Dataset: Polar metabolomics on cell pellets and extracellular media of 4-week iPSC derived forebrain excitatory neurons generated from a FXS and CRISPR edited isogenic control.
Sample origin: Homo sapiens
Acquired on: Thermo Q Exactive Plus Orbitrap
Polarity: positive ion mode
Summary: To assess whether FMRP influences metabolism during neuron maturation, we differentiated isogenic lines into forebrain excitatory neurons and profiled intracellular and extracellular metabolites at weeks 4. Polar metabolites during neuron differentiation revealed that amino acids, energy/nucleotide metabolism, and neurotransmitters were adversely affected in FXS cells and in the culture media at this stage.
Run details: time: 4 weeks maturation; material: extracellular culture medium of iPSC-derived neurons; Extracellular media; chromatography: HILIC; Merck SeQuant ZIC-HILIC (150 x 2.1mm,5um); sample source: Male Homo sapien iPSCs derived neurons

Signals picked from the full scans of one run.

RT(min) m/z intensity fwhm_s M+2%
5.29 99.067 8.5e4 24 -
5.29 150.055 8.1e4 24 -
5.29 217.092 7.3e4 9 -
5.29 150.066 7.3e4 24 -
5.29 416.260 7.0e4 6 -
5.29 387.153 7.0e4 7 -
5.29 261.043 6.8e4 6 -
5.29 132.053 6.8e4 9 -
5.29 167.118 6.2e4 7 -
5.29 142.098 6.1e4 23 -
5.31 353.210 4.5e5 10 -
5.31 221.092 4.5e5 12 -
5.31 70.066 3.8e5 33 -
5.31 87.092 2.8e5 70 -
5.31 132.106 2.8e5 7 -
5.31 151.098 1.8e5 32 -
5.31 143.082 1.7e5 32 -
5.31 329.142 1.7e5 9 -
5.31 216.058 1.5e5 13 -
5.31 236.124 1.4e5 10 -
5.31 326.193 1.3e5 9 -
5.31 348.174 1.2e5 10 -
5.31 146.060 1.1e5 14 -
5.31 440.094 9.4e4 10 -
5.31 132.151 8.4e4 10 -
5.31 189.123 5.7e4 17 -
5.31 433.204 5.6e4 12 -
5.31 252.102 5.4e4 7 -
5.31 166.065 5.2e4 10 -
5.31 96.064 4.9e4 19 -
5.31 514.312 4.1e4 7 -
5.34 163.098 2.1e5 66 -
5.34 149.082 1.9e5 32 -
5.34 203.082 1.9e5 10 -
5.34 132.113 1.7e5 10 -
5.34 179.093 1.3e5 32 -
5.34 152.071 1.2e5 26 -
5.34 132.093 1.1e5 13 -
5.34 370.233 1.0e5 13 -
5.34 175.119 9.2e4 24 -
5.34 175.087 8.6e4 9 -
5.34 161.082 8.2e4 27 -
5.34 198.113 7.8e4 27 -
5.34 86.102 6.7e4 9 -
5.34 270.218 6.6e4 13 -
5.34 105.111 5.9e4 20 -
5.34 91.095 5.8e4 17 -
5.34 234.149 5.0e4 6 -
5.34 285.124 4.8e4 6 -
5.34 136.112 4.4e4 12 -
5.36 207.107 1.8e5 30 -
5.36 259.190 6.6e4 24 -
5.36 146.154 6.2e4 27 -
5.36 184.108 5.8e4 24 -
5.36 128.144 4.9e4 22 -
5.38 472.176 4.1e5 6 -
5.38 278.065 3.6e5 7 -
5.38 279.060 3.3e5 9 -
5.38 298.155 2.3e5 6 -
5.38 543.151 1.1e5 6 -
5.38 156.102 8.1e4 24 -
5.38 286.310 6.3e4 14 -
5.41 327.206 4.6e5 9 -
5.41 340.259 8.3e4 29 -
5.43 533.125 4.4e5 25 -
5.43 342.169 3.8e5 6 -
5.43 753.254 3.0e5 6 -
5.43 107.061 2.7e5 37 -
5.45 123.041 4.3e5 40 -
5.45 354.169 3.8e5 7 -
5.45 180.077 3.4e5 9 -
5.48 116.144 2.4e5 16 -
5.48 101.108 1.8e5 24 -
5.50 157.134 2.4e5 31 -
5.53 106.087 3.6e5 21 -
5.55 256.132 3.3e5 17 -
5.55 132.117 3.1e5 14 -
5.57 119.300 4.4e5 13 -
5.60 132.151 3.9e5 11 -
5.60 132.086 3.7e5 13 -
5.60 678.792 3.3e5 14 -
5.60 132.055 3.1e5 10 -
5.62 97.042 2.3e5 14 -
5.67 607.239 2.1e5 10 -
5.69 86.102 4.1e5 11 -
5.69 155.118 2.8e5 13 -
5.69 105.045 2.1e5 13 -
5.71 678.291 4.4e5 10 -
5.71 86.106 2.8e5 8 -
5.71 123.067 1.6e5 52 -
5.74 87.027 4.5e5 10 -
5.74 753.253 3.5e5 10 -
5.74 158.118 3.0e5 36 -
5.74 131.163 2.8e5 37 -
5.74 248.149 1.8e5 10 -
5.74 167.090 1.3e5 23 -
5.76 327.206 3.8e5 19 -
5.76 298.155 3.6e5 11 -
5.76 126.066 3.1e5 56 -
5.76 720.295 2.9e5 7 -
5.76 102.092 2.3e5 60 -
5.76 151.058 2.3e5 10 -
5.76 372.319 1.9e5 53 -
5.76 202.108 1.5e5 22 -
5.76 160.076 1.5e5 11 -
5.76 148.116 1.3e5 42 -
5.76 178.098 1.1e5 16 -
5.78 138.049 4.6e5 10 -
5.78 158.154 3.3e5 59 -
5.78 130.065 3.2e5 14 -
5.78 206.094 3.1e5 13 -
5.78 710.274 2.9e5 10 -
5.78 426.206 2.9e5 10 -
5.78 189.068 2.5e5 11 -
5.78 91.030 2.1e5 46 -
5.78 142.065 1.8e5 11 -
5.78 109.064 1.7e5 4 -
5.78 137.071 1.4e5 39 -
5.78 200.165 1.1e5 9 -
5.78 85.029 1.1e5 6 -
5.78 130.050 9.7e4 11 -
5.78 190.050 7.9e4 45 -
5.81 172.097 3.6e5 57 -
5.81 91.055 2.0e5 17 -
5.81 117.057 2.0e5 10 -
5.81 244.129 1.9e5 11 -
5.81 117.103 1.9e5 53 -
5.81 487.147 1.4e5 7 -
5.83 472.176 4.3e5 11 -
5.83 543.151 2.8e5 7 -
5.83 210.197 2.8e5 67 -
5.83 482.197 2.5e5 11 -
5.83 172.133 2.0e5 53 -
5.83 164.092 1.7e5 17 -
5.83 206.139 1.6e5 52 -
5.83 509.142 1.4e5 10 -
5.83 134.118 1.2e5 33 -
5.83 157.076 8.7e4 19 -
5.83 103.055 8.0e4 19 -
5.83 101.060 7.7e4 37 -
5.83 105.070 7.0e4 33 -
5.86 190.108 2.4e5 24 -
5.86 126.055 1.7e5 43 -
5.86 494.158 1.4e5 11 -
5.86 120.066 1.1e5 45 -
5.86 443.039 1.1e5 7 -
5.86 193.144 1.0e5 33 -
5.86 181.109 8.7e4 32 -
5.86 220.133 8.7e4 42 -
5.86 162.113 7.3e4 26 -
5.86 218.103 7.1e4 30 -
5.86 171.146 6.6e4 7 -
5.86 268.104 5.6e4 26 -
5.86 101.035 5.1e4 35 -
5.88 299.044 2.2e5 19 -
5.88 243.053 1.5e5 10 -
5.88 265.035 1.3e5 13 -
5.88 475.133 1.2e5 9 -
5.88 152.071 1.1e5 32 -
5.88 251.054 9.5e4 10 -
5.88 142.134 5.3e4 27 -
5.90 121.040 1.8e5 13 -
5.90 149.071 1.5e5 46 -
5.90 194.022 1.0e5 10 -
5.90 140.107 7.5e4 25 -
5.90 156.991 6.7e4 26 -
5.90 96.056 6.3e4 29 -
5.90 212.165 6.1e4 30 -
5.90 200.238 5.1e4 22 -
5.93 183.092 2.6e5 22 -
5.93 284.197 1.6e5 47 -
5.93 418.112 1.0e5 12 -
5.93 252.049 9.7e4 23 -
5.93 161.096 9.0e4 33 -
5.93 93.045 6.9e4 14 -
5.93 175.087 6.9e4 16 -
5.93 154.990 6.5e4 25 -
5.93 198.149 4.3e4 10 -
5.95 169.076 2.5e5 23 -
5.95 428.276 1.5e5 36 -
5.95 167.093 1.3e5 46 -
5.95 173.071 7.9e4 17 -
5.95 176.066 7.7e4 22 -
5.95 193.095 7.4e4 13 -
5.95 445.165 7.4e4 33 -
5.95 289.053 7.1e4 13 -
5.95 167.118 5.3e4 27 -
5.95 271.043 4.8e4 10 -
5.98 109.076 4.3e5 85 -
5.98 83.086 9.1e4 40 -
5.98 176.093 7.4e4 26 -
5.98 216.124 6.1e4 20 -
5.98 184.133 5.7e4 17 -
5.98 215.158 4.9e4 23 -
5.98 231.134 4.6e4 17 -
5.98 240.142 4.2e4 17 -
6.00 258.108 1.5e5 10 -
6.00 282.049 1.1e5 13 -
6.00 323.062 8.9e4 14 -
6.00 251.069 5.3e4 12 -
